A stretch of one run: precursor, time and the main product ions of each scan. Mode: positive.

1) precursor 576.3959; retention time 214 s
57.071=0.101,74.097=1.000,160.861=0.054,345.831=0.051

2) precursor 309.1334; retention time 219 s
119.086=0.690,159.081=0.967,161.096=0.883,175.076=0.901,175.112=0.765,189.091=1.000
203.070=0.732,203.106=0.949,236.115=0.857,245.117=0.965

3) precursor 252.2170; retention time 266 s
107.086=0.136,144.857=0.114,150.090=0.127,151.075=0.131,192.066=0.091,192.102=0.315
206.118=0.230,220.097=0.310,224.130=0.130,234.112=1.000

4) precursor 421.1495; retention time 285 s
74.097=0.499,157.101=0.199,185.096=0.215,197.096=0.198,227.106=0.219,241.122=0.203
297.113=0.236,311.128=0.205,403.136=0.235,421.144=1.000

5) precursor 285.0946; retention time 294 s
169.100=0.111,183.116=0.082,197.095=0.107,197.132=0.110,211.111=0.094,225.090=0.090
225.126=0.100,239.105=0.107,239.142=0.091,285.093=1.000

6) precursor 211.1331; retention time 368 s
71.050=0.143,107.086=0.063,111.044=0.202,123.081=1.000,125.097=0.169,151.112=0.156
153.091=0.793,165.127=0.108,193.122=0.086,211.132=0.800

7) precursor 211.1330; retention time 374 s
71.050=0.158,111.045=0.184,123.081=1.000,125.096=0.164,147.117=0.134,151.112=0.496
153.091=0.731,165.127=0.184,193.123=0.154,211.131=0.658

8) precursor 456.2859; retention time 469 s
57.071=0.035,74.097=0.348,181.065=1.000,238.123=0.262,266.118=0.313

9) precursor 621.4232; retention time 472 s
57.071=0.055,74.097=1.000,75.100=0.051,147.186=0.089,183.163=0.388,185.159=0.125
238.729=0.034,285.839=0.037,304.095=0.037,496.197=0.033

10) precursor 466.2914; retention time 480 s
57.071=0.099,58.066=0.198,74.097=1.000,105.034=0.102,118.086=0.029,126.091=0.035
191.071=0.158,218.117=0.079,276.123=0.049

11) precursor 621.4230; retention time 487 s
56.026=0.037,74.097=1.000,147.186=0.063,183.163=0.312,185.160=0.054,188.175=0.041
218.121=0.189,249.175=0.040,303.328=0.066,393.954=0.041

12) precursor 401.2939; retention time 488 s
74.097=1.000,107.086=0.046,157.102=0.034,183.117=0.063,183.162=0.057,209.134=0.036
218.097=0.050,218.123=0.118,237.164=0.031,303.341=0.042

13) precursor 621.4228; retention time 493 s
57.071=0.042,69.034=0.047,74.097=1.000,75.100=0.052,147.186=0.057,183.163=0.386
185.160=0.088,218.800=0.146,406.315=0.040,621.421=0.463

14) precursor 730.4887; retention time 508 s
74.097=1.000,147.186=0.124,183.162=0.593,185.159=0.098

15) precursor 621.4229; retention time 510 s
74.097=1.000,75.100=0.052,147.186=0.073,183.162=0.479,185.159=0.106,217.757=0.097
218.207=0.034,252.844=0.035,303.336=0.038,621.417=0.171

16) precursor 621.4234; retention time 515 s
57.071=0.029,74.097=1.000,75.100=0.055,147.185=0.105,183.162=0.395,185.159=0.100
321.260=0.035,387.786=0.034,555.734=0.031,621.418=0.163

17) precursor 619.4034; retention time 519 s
74.097=0.581,75.100=0.025,183.162=0.267,190.901=0.023,235.277=0.023,249.278=0.023
317.983=0.026,452.771=0.026,539.758=0.024,619.404=1.000

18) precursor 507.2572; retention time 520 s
51.006=0.040,57.071=0.053,65.965=0.045,74.097=0.542,75.100=0.076,221.265=0.062
507.258=1.000

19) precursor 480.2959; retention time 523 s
57.071=0.134,74.068=0.040,74.097=1.000,126.849=0.040,217.187=0.143,217.213=0.173
299.200=0.047,303.334=0.079,373.269=0.050,400.135=0.049

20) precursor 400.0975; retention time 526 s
57.071=0.124,74.097=1.000,216.885=0.138,303.320=0.029

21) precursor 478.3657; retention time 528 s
57.071=0.118,67.607=0.028,69.413=0.025,74.097=1.000,80.513=0.026,89.388=0.029
218.326=0.117,296.498=0.024,303.334=0.036

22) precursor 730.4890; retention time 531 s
74.097=1.000,147.186=0.122,183.163=0.708,185.160=0.135,217.187=0.281,292.229=0.048
303.313=0.058,422.286=0.041,497.356=0.049,577.374=0.043

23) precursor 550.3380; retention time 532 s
57.071=0.102,74.097=1.000,130.117=0.031,150.000=0.033,192.864=0.030,224.119=0.032
303.335=0.055,476.166=0.032,548.219=0.031

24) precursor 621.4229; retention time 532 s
74.097=1.000,75.100=0.039,121.114=0.034,147.185=0.051,154.081=0.031,183.162=0.417
185.159=0.159,205.214=0.042,303.314=0.046,451.240=0.039

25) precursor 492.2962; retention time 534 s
57.071=0.124,74.097=1.000,86.046=0.034,202.124=0.038,217.263=0.260,303.331=0.077
351.027=0.042,470.439=0.036,483.354=0.041

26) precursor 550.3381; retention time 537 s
57.071=0.103,74.097=1.000,81.077=0.031,172.946=0.030,231.099=0.031,290.036=0.033
303.322=0.065,339.723=0.032,390.101=0.029,518.391=0.031

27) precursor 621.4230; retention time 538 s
74.097=1.000,75.100=0.046,147.186=0.091,183.163=0.425,185.160=0.129,224.180=0.031
268.806=0.035,303.326=0.061,383.697=0.033,414.081=0.034

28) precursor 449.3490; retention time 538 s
57.071=0.128,74.097=1.000,75.100=0.025,292.202=0.035,293.185=0.042,302.186=0.063
376.260=0.911,449.348=0.036

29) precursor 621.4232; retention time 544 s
52.961=0.025,57.071=0.036,74.097=1.000,147.186=0.074,183.162=0.356,185.160=0.114
217.973=0.063,217.999=0.096,303.341=0.038,570.821=0.032

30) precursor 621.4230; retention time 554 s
74.097=1.000,147.186=0.065,183.162=0.401,185.160=0.132,202.843=0.044,217.248=0.151
217.273=0.119,303.311=0.046,303.343=0.063,572.010=0.041

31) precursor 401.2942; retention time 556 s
57.071=0.046,74.097=1.000,93.070=0.036,95.086=0.037,133.101=0.038,147.185=0.048
183.162=0.092,303.328=0.087,343.130=0.139,395.029=0.039

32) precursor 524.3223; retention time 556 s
57.071=0.116,74.097=1.000,90.026=0.026,164.815=0.027,167.078=0.030,201.222=0.028
217.214=0.120,217.239=0.046,303.322=0.055

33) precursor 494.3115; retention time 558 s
57.071=0.105,74.097=1.000,75.100=0.032,92.961=0.032,130.024=0.033,184.074=0.296
220.027=0.090,220.049=0.059,464.301=0.035

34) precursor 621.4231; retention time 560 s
74.097=1.000,104.879=0.036,112.875=0.033,147.186=0.102,183.162=0.320,185.160=0.057
218.107=0.127,303.334=0.042,320.006=0.037,621.419=0.053

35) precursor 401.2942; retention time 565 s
74.097=1.000,80.948=0.081,81.070=0.033,93.072=0.033,107.086=0.034,145.101=0.038
157.102=0.037,183.162=0.055,341.170=0.040,343.132=0.252

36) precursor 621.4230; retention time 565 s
74.097=1.000,75.100=0.036,103.060=0.034,147.186=0.046,179.823=0.036,183.162=0.336
185.160=0.079,303.341=0.034,454.916=0.033,566.529=0.036

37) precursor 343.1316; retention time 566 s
74.097=0.082,81.070=0.083,95.016=0.090,95.086=0.076,209.133=0.086,219.212=0.108
225.091=0.075,283.170=0.092,297.185=0.080,343.131=1.000

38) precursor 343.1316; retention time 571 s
69.071=0.066,74.097=0.072,95.016=0.089,95.086=0.062,107.086=0.063,217.963=0.131
217.989=0.068,223.150=0.066,283.170=0.086,343.132=1.000

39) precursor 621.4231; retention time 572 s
74.097=1.000,75.100=0.046,147.186=0.062,183.162=0.415,185.160=0.107,220.029=0.085
227.043=0.025,293.144=0.026,481.387=0.031,603.135=0.028

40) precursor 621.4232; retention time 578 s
57.071=0.050,74.097=1.000,75.100=0.033,147.185=0.071,183.162=0.432,185.160=0.123
303.329=0.031,392.992=0.029,428.200=0.028,621.420=0.166

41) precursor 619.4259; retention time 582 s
74.097=1.000,89.060=0.043,115.050=0.044,147.185=0.072,183.163=0.620,219.206=0.149

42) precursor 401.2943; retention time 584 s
57.071=0.046,74.097=1.000,80.948=0.057,93.070=0.037,107.086=0.037,133.101=0.037
183.162=0.124,303.339=0.063,343.131=0.223,345.241=0.034

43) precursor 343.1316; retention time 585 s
81.071=0.104,95.016=0.114,95.086=0.123,109.102=0.102,169.101=0.102,197.133=0.083
223.148=0.124,283.170=0.101,297.219=0.085,343.132=1.000

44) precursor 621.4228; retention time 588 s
57.071=0.041,74.097=1.000,113.914=0.031,147.186=0.094,183.162=0.409,185.159=0.134
216.991=0.162,303.314=0.037,303.346=0.044

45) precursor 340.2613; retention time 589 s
57.071=0.113,61.001=0.023,74.097=1.000,83.086=0.026,98.985=0.417,104.056=0.025
155.047=0.056,267.051=0.032,322.002=0.026

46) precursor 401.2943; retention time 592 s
74.097=1.000,80.948=0.113,93.070=0.037,107.086=0.045,109.102=0.038,183.162=0.115
196.169=0.057,221.963=0.044,343.088=0.049,343.132=0.488

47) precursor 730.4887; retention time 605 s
74.097=1.000,147.186=0.129,183.163=0.793,185.160=0.123,199.947=0.040,292.229=0.037
294.227=0.044,303.330=0.052,642.288=0.036,650.450=0.057

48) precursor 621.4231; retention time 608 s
74.097=1.000,131.918=0.023,147.186=0.087,183.162=0.379,185.159=0.082,300.343=0.023
303.312=0.033,311.661=0.023,320.143=0.027,343.294=0.025

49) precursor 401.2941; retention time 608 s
74.097=1.000,80.948=0.132,95.086=0.046,112.019=0.037,121.129=0.036,183.162=0.091
312.299=0.101,329.101=0.043,343.131=0.377

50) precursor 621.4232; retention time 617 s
74.097=1.000,147.186=0.073,183.162=0.483,185.160=0.119,303.339=0.042,621.421=0.037

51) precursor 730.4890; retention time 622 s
57.071=0.021,74.097=1.000,147.186=0.109,183.162=0.779,185.159=0.121,221.103=0.052
292.228=0.031,412.342=0.022,474.737=0.025,587.427=0.021

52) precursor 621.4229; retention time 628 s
74.097=1.000,147.186=0.091,183.162=0.525,185.160=0.125,303.308=0.030,303.345=0.024
621.415=0.062

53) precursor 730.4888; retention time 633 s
74.097=1.000,147.185=0.111,183.162=0.707,185.160=0.130,292.228=0.025

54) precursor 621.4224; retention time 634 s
57.071=0.025,74.097=1.000,147.186=0.089,183.163=0.501,185.159=0.125,303.315=0.025

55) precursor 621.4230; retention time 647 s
74.097=1.000,147.186=0.104,183.162=0.594,185.160=0.130

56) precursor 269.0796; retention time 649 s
55.055=0.045,57.071=0.048,68.888=0.051,95.087=0.064,142.939=1.000,145.941=0.048
183.965=0.057,216.824=0.089,216.851=0.291,269.079=0.494

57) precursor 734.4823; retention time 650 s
74.097=1.000,75.101=0.031,147.185=0.112,183.162=0.456,184.166=0.029,185.159=0.392
294.227=0.035

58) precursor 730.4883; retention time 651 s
74.097=1.000,147.186=0.130,183.162=0.818,185.159=0.161,292.227=0.036,294.225=0.021

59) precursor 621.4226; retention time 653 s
74.097=1.000,147.186=0.088,183.162=0.523,185.160=0.128

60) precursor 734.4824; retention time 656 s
74.097=1.000,75.100=0.034,147.186=0.147,183.163=0.617,184.165=0.032,185.160=0.557
186.163=0.024,294.225=0.046,303.332=0.022,405.284=0.021

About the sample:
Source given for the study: environmental samples
Mass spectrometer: Q Exactive HF
Preparation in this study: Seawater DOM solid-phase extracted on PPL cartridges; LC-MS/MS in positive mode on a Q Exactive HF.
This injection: material: seawater dissolved organic matter; setting: ocean cast 43; method: LC-MS/MS positive mode, Q Exactive HF; extract: PPL solid-phase extraction
Title: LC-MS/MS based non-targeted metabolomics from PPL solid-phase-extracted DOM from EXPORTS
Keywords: DOM, LC-MS/MS
Repository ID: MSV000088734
